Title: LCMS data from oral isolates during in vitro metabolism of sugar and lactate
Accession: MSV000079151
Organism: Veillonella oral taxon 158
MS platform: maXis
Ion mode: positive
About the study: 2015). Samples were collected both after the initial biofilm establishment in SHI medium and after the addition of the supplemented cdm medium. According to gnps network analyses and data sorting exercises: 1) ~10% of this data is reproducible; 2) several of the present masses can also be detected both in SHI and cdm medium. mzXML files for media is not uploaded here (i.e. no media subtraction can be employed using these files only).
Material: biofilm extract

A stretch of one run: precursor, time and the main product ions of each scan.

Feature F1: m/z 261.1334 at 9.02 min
135.002,7%
140.913,7%
154.902,7%
169.980,8%
175.148,8%
192.013,8%
197.999,10%
203.137,7%
203.963,11%
204.142,5%
215.018,8%
222.184,8%
222.913,8%
227.050,6%
242.952,8%
245.225,7%
254.949,9%
258.271,8%
259.100,7%
259.286,7%
261.131,100%

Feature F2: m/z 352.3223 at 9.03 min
159.915,11%
174.987,9%
184.074,8%
185.116,7%
206.103,9%
207.096,8%
208.105,8%
214.994,10%
218.943,9%
245.078,10%
246.964,7%
257.061,8%
269.933,7%
272.293,8%
272.877,10%
273.137,8%
293.170,7%
299.970,9%
307.887,9%
311.210,8%
313.179,15%
327.091,9%
328.186,9%
328.947,7%
332.048,8%
333.281,7%
335.299,8%
352.318,100%

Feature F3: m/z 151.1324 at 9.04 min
104.047,2%
105.050,2%
107.084,3%
110.001,2%
115.053,3%
118.063,2%
120.079,19%
121.087,3%
122.055,2%
122.945,2%
132.081,2%
134.096,45%
134.942,2%
135.104,100%
135.136,2%
136.107,14%
137.111,2%
148.112,3%
151.130,28%

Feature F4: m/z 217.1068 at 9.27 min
100.993,6%
102.090,6%
122.018,18%
152.951,6%
160.994,8%
174.988,4%
176.970,7%
184.986,6%
187.122,6%
198.064,6%
199.995,10%
200.204,9%
208.140,6%
217.103,100%

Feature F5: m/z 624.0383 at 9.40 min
191.956,2%
289.943,2%
290.925,3%
309.948,3%
331.954,3%
351.960,3%
393.968,3%
413.981,5%
415.977,3%
455.986,2%
457.982,2%
475.991,5%
477.988,6%
540.008,14%
558.018,6%
622.029,100%
624.037,2%

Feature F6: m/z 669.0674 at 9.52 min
105.073,14%
133.092,14%
135.005,12%
211.979,16%
222.141,12%
226.948,11%
291.221,12%
327.226,13%
328.255,12%
355.228,17%
355.731,17%
365.135,100%
366.139,21%
366.208,14%
367.136,12%
377.920,12%
409.835,11%
432.960,12%
504.269,14%
560.911,13%
605.186,13%
621.212,15%
630.023,18%
639.365,18%
646.372,16%
648.499,17%
667.040,15%
669.059,26%

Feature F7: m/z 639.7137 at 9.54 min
107.967,14%
177.116,15%
219.144,12%
234.152,17%
262.127,17%
263.805,15%
273.072,12%
316.857,18%
338.114,14%
341.059,17%
360.884,17%
365.138,25%
366.141,13%
415.097,13%
479.021,16%
512.859,13%
549.059,13%
554.866,12%
557.865,15%
574.339,12%
599.038,13%
610.692,15%
615.664,14%
616.825,13%
637.387,16%
637.699,17%
638.056,12%
639.709,100%

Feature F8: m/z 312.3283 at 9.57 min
153.089,7%
157.122,8%
174.089,10%
181.103,11%
217.893,8%
227.083,8%
253.142,10%
256.184,10%
268.311,8%
272.296,8%
282.144,12%
282.917,7%
287.990,10%
294.307,7%
308.891,7%
310.134,6%
310.235,9%
310.315,10%
312.326,100%

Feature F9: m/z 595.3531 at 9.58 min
105.071,19%
124.078,18%
163.151,16%
167.112,18%
172.112,18%
174.075,17%
200.145,16%
221.141,23%
232.135,17%
259.130,16%
265.155,19%
301.825,16%
320.174,17%
341.191,16%
452.253,17%
463.259,16%
478.582,18%
496.252,17%
538.903,19%
544.531,20%
556.635,22%
566.047,18%
566.325,18%
570.621,18%
578.673,22%
593.346,17%
593.676,38%
595.345,100%

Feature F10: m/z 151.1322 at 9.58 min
91.063,2%
94.067,3%
106.066,3%
107.072,3%
118.068,2%
120.081,8%
121.062,2%
122.062,2%
122.094,2%
123.096,2%
134.096,41%
135.105,100%
136.107,21%
151.131,52%

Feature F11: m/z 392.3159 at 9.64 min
145.011,5%
164.014,8%
176.159,6%
194.939,8%
198.956,9%
212.945,10%
236.962,5%
241.877,6%
253.034,6%
261.947,7%
270.032,9%
272.132,9%
276.980,6%
305.187,6%
309.195,6%
311.168,6%
322.111,8%
325.229,6%
335.233,6%
348.105,6%
360.006,9%
370.256,7%
372.773,10%
377.317,7%
381.278,6%
390.288,8%
390.441,7%
392.316,100%

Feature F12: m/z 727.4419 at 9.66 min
102.071,11%
121.066,7%
133.085,12%
135.005,8%
155.093,8%
196.133,7%
306.092,7%
366.151,8%
384.736,9%
385.142,8%
388.281,15%
435.249,10%
450.261,7%
475.001,7%
530.303,8%
530.367,7%
535.135,7%
590.555,8%
629.868,8%
646.883,8%
664.341,8%
690.857,10%
691.361,8%
692.330,9%
723.398,10%
724.946,7%
725.453,11%
727.432,100%

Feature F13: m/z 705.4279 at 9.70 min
102.069,8%
165.088,7%
166.084,8%
176.997,7%
177.111,7%
184.073,15%
199.124,7%
221.137,8%
253.107,7%
306.883,7%
310.190,8%
317.243,8%
335.010,7%
365.137,85%
366.138,31%
367.141,7%
397.242,7%
406.241,9%
443.790,7%
517.308,8%
551.332,7%
644.014,20%
644.997,8%
661.402,8%
662.413,7%
669.728,7%
703.370,7%
705.420,100%

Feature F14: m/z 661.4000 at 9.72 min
124.118,6%
265.165,6%
289.695,5%
292.973,6%
341.209,10%
358.307,5%
360.317,6%
362.911,29%
363.920,5%
364.914,18%
365.133,8%
379.229,5%
380.931,13%
397.250,5%
423.316,6%
451.227,6%
549.036,6%
559.842,5%
592.839,5%
598.356,5%
598.872,7%
617.171,5%
619.002,5%
625.834,6%
659.012,8%
659.339,5%
659.395,9%
661.394,100%

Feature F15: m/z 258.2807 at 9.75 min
96.942,6%
117.090,10%
123.078,8%
158.908,9%
173.952,5%
200.077,6%
218.090,6%
222.949,5%
234.930,7%
243.163,8%
256.300,27%
258.278,100%

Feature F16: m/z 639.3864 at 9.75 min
121.069,5%
148.083,6%
265.161,5%
287.177,7%
289.218,6%
315.176,5%
337.106,5%
337.265,5%
340.944,5%
341.207,8%
391.236,5%
402.955,5%
449.189,5%
495.433,7%
495.934,5%
568.473,5%
570.587,8%
573.343,6%
586.469,6%
595.866,5%
596.002,6%
603.332,6%
614.993,7%
624.008,6%
636.915,6%
637.384,6%
637.429,5%
639.379,100%

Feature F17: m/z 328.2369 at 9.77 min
114.056,54%
132.932,38%
145.988,31%
171.955,50%
187.000,52%
193.065,50%
208.965,44%
229.106,31%
246.986,28%
262.146,43%
279.020,44%
285.167,45%
285.278,49%
287.170,44%
293.052,38%
300.136,27%
301.949,27%
303.178,50%
309.223,39%
310.313,38%
311.305,37%
312.247,34%
313.152,39%
317.144,34%
324.326,27%
326.224,52%
326.332,40%
328.234,100%

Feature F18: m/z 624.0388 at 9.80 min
228.972,2%
247.939,3%
267.944,3%
269.940,3%
287.950,3%
289.939,3%
290.930,5%
309.955,3%
327.224,2%
329.953,3%
331.952,5%
351.963,3%
352.945,2%
373.972,3%
393.970,7%
395.964,2%
413.977,6%
415.972,3%
455.986,4%
475.997,2%
477.988,6%
478.981,2%
540.004,14%
541.004,2%
542.012,3%
558.017,7%
622.028,100%
624.034,6%

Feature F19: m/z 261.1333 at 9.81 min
107.965,6%
132.925,5%
155.058,7%
193.054,8%
199.062,10%
202.041,5%
203.137,6%
204.083,7%
233.912,5%
241.104,7%
250.965,7%
257.058,7%
259.165,5%
259.280,23%
261.131,100%

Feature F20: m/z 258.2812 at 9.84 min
112.991,6%
123.118,10%
131.000,8%
149.012,8%
159.136,7%
175.992,11%
194.964,11%
214.021,10%
219.111,7%
231.111,6%
240.270,8%
249.928,9%
254.918,7%
254.940,6%
256.268,11%
256.299,17%
258.278,100%

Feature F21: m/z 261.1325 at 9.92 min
131.002,8%
145.926,11%
147.113,7%
151.074,6%
161.133,10%
161.945,8%
167.032,11%
174.104,7%
177.927,8%
182.926,7%
189.046,7%
203.135,7%
207.042,4%
212.118,6%
221.155,7%
222.999,11%
239.164,9%
241.924,9%
259.130,6%
259.281,9%
261.130,100%

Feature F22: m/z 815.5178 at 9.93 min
107.969,14%
184.073,28%
216.925,13%
261.136,16%
400.083,14%
444.939,13%
464.901,12%
477.868,13%
484.228,13%
495.938,13%
499.668,13%
500.091,14%
519.860,12%
535.896,12%
582.827,17%
603.855,12%
610.795,16%
610.889,13%
629.609,11%
636.820,13%
644.017,17%
686.712,12%
706.504,12%
726.775,14%
742.965,14%
779.427,20%
813.081,13%
815.510,100%

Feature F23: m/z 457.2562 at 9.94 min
136.070,14%
150.097,15%
151.091,14%
164.108,12%
178.118,37%
204.908,15%
204.945,13%
236.161,17%
258.966,23%
264.268,16%
270.143,15%
272.937,12%
276.900,11%
283.905,14%
285.134,24%
286.131,25%
286.155,24%
313.197,19%
332.948,16%
336.407,12%
354.804,16%
373.213,12%
387.991,26%
401.043,12%
434.805,15%
438.185,12%
455.241,12%
457.252,100%

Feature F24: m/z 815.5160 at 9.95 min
125.000,8%
158.968,11%
170.970,12%
177.124,7%
184.073,34%
214.120,7%
244.123,7%
258.989,8%
392.315,8%
412.167,11%
447.188,9%
447.912,9%
452.888,8%
461.881,11%
465.567,7%
486.986,7%
504.770,10%
557.795,10%
602.071,7%
702.727,10%
724.079,8%
727.054,7%
754.991,7%
763.749,7%
811.667,8%
813.790,9%
813.870,7%
815.513,100%

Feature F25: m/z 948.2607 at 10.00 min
270.981,4%
299.216,3%
322.272,3%
323.201,4%
325.215,19%
325.276,4%
327.171,5%
327.229,100%
328.229,27%
329.233,4%
330.198,5%
552.895,4%
610.992,5%
632.008,5%
644.010,6%
644.083,5%
697.267,6%
704.770,3%
732.808,5%
787.823,3%
803.197,6%
856.694,4%
867.247,4%
880.696,4%
885.789,4%
902.762,4%
925.700,3%
946.666,4%

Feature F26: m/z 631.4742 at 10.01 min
312.838,3%
325.165,2%
325.217,4%
326.225,4%
327.163,3%
327.228,100%
328.232,15%
329.236,6%
334.989,2%
336.973,4%
341.301,3%
345.237,3%
357.016,6%
386.718,3%
424.915,4%
433.859,5%
451.233,3%
476.420,2%
518.799,3%
538.197,3%
544.160,4%
562.997,4%
578.946,3%
585.260,2%
587.284,2%
597.753,4%
628.421,3%
631.472,19%

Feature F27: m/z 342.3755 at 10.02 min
105.034,8%
158.926,7%
163.077,5%
172.169,6%
174.186,17%
182.978,9%
187.065,3%
204.994,6%
230.249,7%
259.174,6%
272.839,5%
279.050,4%
297.896,8%
299.344,3%
301.137,5%
301.216,5%
303.081,3%
306.280,7%
327.199,4%
332.701,3%
336.035,4%
342.372,100%

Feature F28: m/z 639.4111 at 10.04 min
129.102,4%
199.093,4%
278.931,3%
311.186,4%
325.230,6%
327.230,11%
337.265,4%
338.110,3%
347.172,4%
353.213,4%
374.827,4%
376.969,5%
384.998,4%
424.000,6%
437.861,3%
452.210,3%
494.857,3%
514.023,4%
514.284,4%
517.766,3%
547.135,4%
549.698,4%
553.295,3%
597.904,3%
611.164,4%
615.023,5%
626.576,3%
639.406,100%

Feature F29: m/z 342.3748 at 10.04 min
135.002,4%
163.074,3%
174.183,6%
206.061,4%
212.236,9%
213.245,5%
216.814,4%
222.979,7%
230.248,8%
232.905,4%
238.131,3%
241.175,6%
254.140,3%
265.262,5%
277.974,4%
327.343,4%
340.093,4%
340.122,4%
342.374,100%

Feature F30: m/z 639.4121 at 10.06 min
171.058,2%
176.989,2%
221.030,3%
270.965,3%
306.134,2%
327.230,4%
337.203,3%
350.961,3%
355.224,3%
375.201,2%
391.212,2%
393.203,2%
398.953,2%
399.864,2%
412.236,3%
423.947,2%
447.028,3%
474.168,2%
504.877,3%
505.978,2%
530.807,2%
539.509,2%
553.147,2%
554.308,4%
594.089,2%
614.677,3%
617.839,2%
639.406,100%
